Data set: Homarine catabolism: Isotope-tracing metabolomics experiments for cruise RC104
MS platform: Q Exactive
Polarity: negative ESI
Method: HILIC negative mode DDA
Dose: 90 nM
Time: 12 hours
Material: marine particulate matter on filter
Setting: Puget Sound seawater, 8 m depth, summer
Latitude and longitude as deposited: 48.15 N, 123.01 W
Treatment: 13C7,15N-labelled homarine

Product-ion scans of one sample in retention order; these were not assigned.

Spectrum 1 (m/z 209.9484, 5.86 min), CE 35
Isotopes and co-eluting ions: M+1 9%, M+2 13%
(61.9872 100); (141.0006 12); (156.0116 10); (209.9486 53)

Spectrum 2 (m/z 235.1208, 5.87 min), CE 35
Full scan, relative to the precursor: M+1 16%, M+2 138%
(61.9872 2); (177.0914 35); (190.0995 2); (203.0708 1); (207.1387 3); (216.1027 2); (217.0864 5); (217.1106 4); (218.0944 15); (220.0975 5); (220.1467 3); (235.1213 100)

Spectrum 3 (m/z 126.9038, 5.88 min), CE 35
(126.9040 100)

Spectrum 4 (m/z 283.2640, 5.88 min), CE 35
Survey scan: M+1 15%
(61.9871 1); (283.2643 100)

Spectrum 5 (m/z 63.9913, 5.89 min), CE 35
(63.9914 100)

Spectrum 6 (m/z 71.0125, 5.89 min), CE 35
(53.0021 2); (57.2051 1); (57.9460 1); (60.2562 1); (65.1180 1); (66.1198 1); (67.5366 1); (71.0126 100)

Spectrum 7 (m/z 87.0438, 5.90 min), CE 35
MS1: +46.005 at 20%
(55.8087 4); (59.0641 3); (70.4428 4); (87.0439 100)

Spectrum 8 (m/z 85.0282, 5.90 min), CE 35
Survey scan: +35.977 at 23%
(50.5006 6); (62.2122 6); (70.3023 6); (72.2636 7); (73.5138 7); (73.5242 7); (73.6380 7); (75.5746 7); (76.4125 6); (80.3100 6); (85.0283 100)

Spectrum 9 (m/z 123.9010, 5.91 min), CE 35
(52.9967 2); (61.9872 3); (66.9482 2); (82.0285 3); (82.0398 4); (112.8970 2); (123.9010 100)

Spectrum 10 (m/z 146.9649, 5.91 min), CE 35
(61.9872 100)

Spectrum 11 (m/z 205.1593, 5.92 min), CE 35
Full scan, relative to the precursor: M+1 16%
(56.9946 1); (61.9872 2); (125.8986 1); (166.0535 2); (189.1280 1); (205.1594 100)

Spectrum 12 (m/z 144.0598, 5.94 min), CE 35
(69.0124 24); (95.9955 28); (99.0665 43); (99.9246 100); (144.0558 80)

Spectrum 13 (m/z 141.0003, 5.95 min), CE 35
(63.9612 100); (88.0499 15); (141.0007 84)

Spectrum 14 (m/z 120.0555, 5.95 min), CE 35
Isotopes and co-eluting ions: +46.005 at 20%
(61.9871 9); (79.0289 6); (80.1133 4); (103.9191 5); (120.0556 100)

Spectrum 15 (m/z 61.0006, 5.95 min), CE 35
(60.9919 100)

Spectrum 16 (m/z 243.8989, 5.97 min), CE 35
(61.9872 100); (197.9059 26); (243.8993 31)

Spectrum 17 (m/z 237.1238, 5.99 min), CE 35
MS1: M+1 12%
(87.9070 1); (114.9887 1); (118.1545 1); (150.1279 1); (158.9369 1); (184.2217 1); (193.1339 6); (193.9816 1); (237.1242 100)

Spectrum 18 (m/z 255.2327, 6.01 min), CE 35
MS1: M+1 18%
(255.2329 100)

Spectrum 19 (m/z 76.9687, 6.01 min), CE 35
(59.9660 4); (59.9841 3); (76.9688 100)

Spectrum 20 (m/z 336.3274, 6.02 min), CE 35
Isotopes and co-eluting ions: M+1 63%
(58.0286 4); (61.9872 6); (63.9856 2); (77.0830 2); (102.8718 2); (104.8769 2); (142.0347 2); (215.9404 2); (226.9723 2); (274.8815 4); (318.8882 2); (336.3275 100)

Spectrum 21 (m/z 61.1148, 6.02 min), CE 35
(60.9919 100)

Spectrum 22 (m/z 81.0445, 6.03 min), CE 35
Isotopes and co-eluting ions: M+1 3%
(64.0181 6); (65.0133 20); (81.0446 100)

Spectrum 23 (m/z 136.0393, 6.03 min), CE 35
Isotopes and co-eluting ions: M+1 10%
(61.9871 89); (66.0206 38); (92.0493 100); (106.0156 45); (115.0567 40); (136.0395 66)

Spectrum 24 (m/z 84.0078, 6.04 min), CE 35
(57.0334 100); (75.9655 55); (78.9931 56)

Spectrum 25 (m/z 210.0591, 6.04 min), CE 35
(61.9872 100); (63.9613 5); (64.9691 6); (92.0494 3); (141.0007 26); (156.0117 21); (210.0591 36)

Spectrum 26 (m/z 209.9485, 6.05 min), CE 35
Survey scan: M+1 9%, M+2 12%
(61.9872 100); (63.9613 6); (64.9691 6); (141.0007 27); (156.0117 25); (209.9487 54)

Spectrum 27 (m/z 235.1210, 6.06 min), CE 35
(61.9873 3); (177.0914 32); (190.0992 3); (203.0709 1); (207.1387 4); (216.1024 2); (217.0868 4); (217.1104 5); (218.0945 14); (220.0976 5); (220.1463 3); (235.1213 100)

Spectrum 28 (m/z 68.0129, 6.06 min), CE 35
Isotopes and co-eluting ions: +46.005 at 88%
(50.0024 39); (58.8813 2); (60.6698 2); (65.9973 2); (68.0130 100)

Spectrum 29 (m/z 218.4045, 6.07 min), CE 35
(53.3587 87); (59.2811 91); (64.1210 94); (65.8551 84); (67.5268 95); (73.5852 95); (76.6701 91); (80.2813 87); (97.4400 100); (124.3122 97); (141.6877 95); (176.7329 94)

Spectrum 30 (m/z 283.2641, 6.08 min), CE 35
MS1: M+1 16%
(283.2644 100)
